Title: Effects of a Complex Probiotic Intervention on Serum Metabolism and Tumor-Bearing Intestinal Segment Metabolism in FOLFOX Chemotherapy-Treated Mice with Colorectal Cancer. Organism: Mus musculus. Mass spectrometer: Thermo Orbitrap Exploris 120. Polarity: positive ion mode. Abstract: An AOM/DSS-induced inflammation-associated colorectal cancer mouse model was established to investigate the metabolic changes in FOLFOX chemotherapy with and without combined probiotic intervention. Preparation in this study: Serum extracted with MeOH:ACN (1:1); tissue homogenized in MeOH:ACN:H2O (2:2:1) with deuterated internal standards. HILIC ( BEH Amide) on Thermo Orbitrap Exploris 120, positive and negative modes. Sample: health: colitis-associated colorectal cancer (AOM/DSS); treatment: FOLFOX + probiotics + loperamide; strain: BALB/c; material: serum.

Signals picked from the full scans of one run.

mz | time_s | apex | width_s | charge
74.097 | 4 | 1.3e7 | 3 | -
74.097 | 9 | 1.3e7 | 8 | -
74.097 | 12 | 1.4e7 | 3 | -
255.065 | 13 | 4.6e6 | 2 | -
663.454 | 15 | 2.9e7 | 2 | 1
702.214 | 15 | 2.9e7 | 2 | 1
776.232 | 15 | 2.9e7 | 2 | 1
680.480 | 15 | 2.3e7 | 2 | 1
850.251 | 15 | 2.0e7 | 2 | 1
924.270 | 15 | 1.2e7 | 2 | 1
736.543 | 15 | 1.2e7 | 2 | 1
536.166 | 15 | 9.8e6 | 2 | 1
610.184 | 15 | 8.0e6 | 2 | -
992.770 | 15 | 7.7e6 | 3 | 1
134.060 | 15 | 5.2e6 | 3 | -
684.203 | 15 | 4.2e6 | 3 | -
966.755 | 15 | 4.0e6 | 3 | 1
429.373 | 15 | 1.7e8 | 3 | -
430.379 | 15 | 1.2e8 | 3 | 1
658.541 | 15 | 3.9e7 | 3 | 1
682.541 | 15 | 3.2e7 | 3 | 1
636.557 | 15 | 2.9e7 | 3 | 1
447.403 | 15 | 2.6e7 | 2 | -
660.556 | 15 | 2.5e7 | 3 | 1
684.556 | 15 | 2.5e7 | 3 | 1
634.541 | 15 | 2.3e7 | 3 | 1
628.195 | 15 | 2.1e7 | 2 | -
445.368 | 15 | 2.0e7 | 3 | 1
531.274 | 15 | 1.6e7 | 2 | -
638.572 | 15 | 1.6e7 | 3 | 1
920.770 | 15 | 1.5e7 | 3 | 1
610.542 | 15 | 1.5e7 | 3 | 1
576.332 | 15 | 1.3e7 | 2 | -
968.770 | 15 | 1.3e7 | 3 | 1
944.770 | 15 | 1.2e7 | 3 | 1
548.301 | 15 | 1.1e7 | 2 | -
371.101 | 15 | 1.0e7 | 3 | 1
946.785 | 15 | 9.4e6 | 3 | 1
638.337 | 15 | 9.4e6 | 3 | 1
662.571 | 15 | 8.8e6 | 3 | 1
896.770 | 15 | 8.8e6 | 3 | 1
708.512 | 15 | 8.4e6 | 3 | 1
686.570 | 15 | 8.3e6 | 3 | 1
656.525 | 15 | 8.0e6 | 3 | 1
648.520 | 15 | 7.1e6 | 2 | -
576.466 | 15 | 6.5e6 | 2 | -
612.558 | 15 | 6.5e6 | 2 | -
706.541 | 15 | 6.4e6 | 3 | 1
898.784 | 15 | 6.3e6 | 3 | 1
621.311 | 15 | 6.2e6 | 3 | -
918.755 | 15 | 5.6e6 | 3 | 1
654.332 | 15 | 5.6e6 | 2 | -
632.525 | 15 | 5.3e6 | 3 | -
942.755 | 15 | 4.9e6 | 3 | 1
812.655 | 15 | 4.8e6 | 3 | 1
894.755 | 15 | 4.7e6 | 3 | 1
872.770 | 15 | 4.5e6 | 3 | 1
339.289 | 15 | 3.8e6 | 3 | -
730.541 | 15 | 3.8e6 | 3 | -
604.461 | 15 | 3.8e6 | 3 | -
590.482 | 15 | 3.6e6 | 3 | -
338.342 | 16 | 3.6e8 | 2 | -
369.352 | 16 | 8.3e7 | 3 | 1
520.509 | 16 | 2.1e7 | 2 | -
74.096 | 16 | 1.6e7 | 6 | -
226.180 | 16 | 1.5e7 | 2 | -
228.196 | 16 | 1.2e7 | 4 | -
385.347 | 16 | 6.9e6 | 3 | -
714.620 | 16 | 6.3e6 | 3 | 1
690.620 | 16 | 3.6e6 | 3 | -
383.331 | 16 | 3.6e6 | 4 | -
282.279 | 17 | 4.5e7 | 2 | -
280.264 | 17 | 2.9e7 | 3 | -
336.326 | 17 | 2.6e7 | 2 | -
294.243 | 17 | 5.0e6 | 3 | -
586.520 | 17 | 3.7e6 | 2 | -
415.212 | 17 | 3.8e8 | 3 | 1
432.238 | 17 | 1.2e8 | 3 | -
460.270 | 17 | 1.2e8 | 3 | -
786.600 | 19 | 7.0e8 | 3 | 1
760.582 | 19 | 4.6e8 | 3 | 1
812.611 | 19 | 9.6e7 | 3 | 1
87.401 | 19 | 3.4e7 | 3 | -
734.569 | 19 | 2.9e7 | 3 | 1
772.584 | 19 | 2.7e7 | 2 | 1
87.512 | 19 | 1.6e7 | 3 | -
800.615 | 19 | 1.1e7 | 3 | 1
758.499 | 19 | 8.9e6 | 2 | 1
758.478 | 19 | 7.5e6 | 2 | 1
838.629 | 19 | 6.9e6 | 3 | 1
806.491 | 19 | 6.8e6 | 2 | 1
746.606 | 19 | 5.7e6 | 5 | 1
732.553 | 19 | 4.8e6 | 4 | 1
184.073 | 19 | 4.6e6 | 3 | -
798.596 | 19 | 3.7e6 | 3 | 1
813.683 | 20 | 2.1e7 | 3 | 1
807.635 | 20 | 1.6e7 | 3 | 1
811.667 | 20 | 1.3e7 | 3 | 1
805.621 | 20 | 9.2e6 | 3 | -
729.590 | 20 | 7.1e6 | 3 | 1
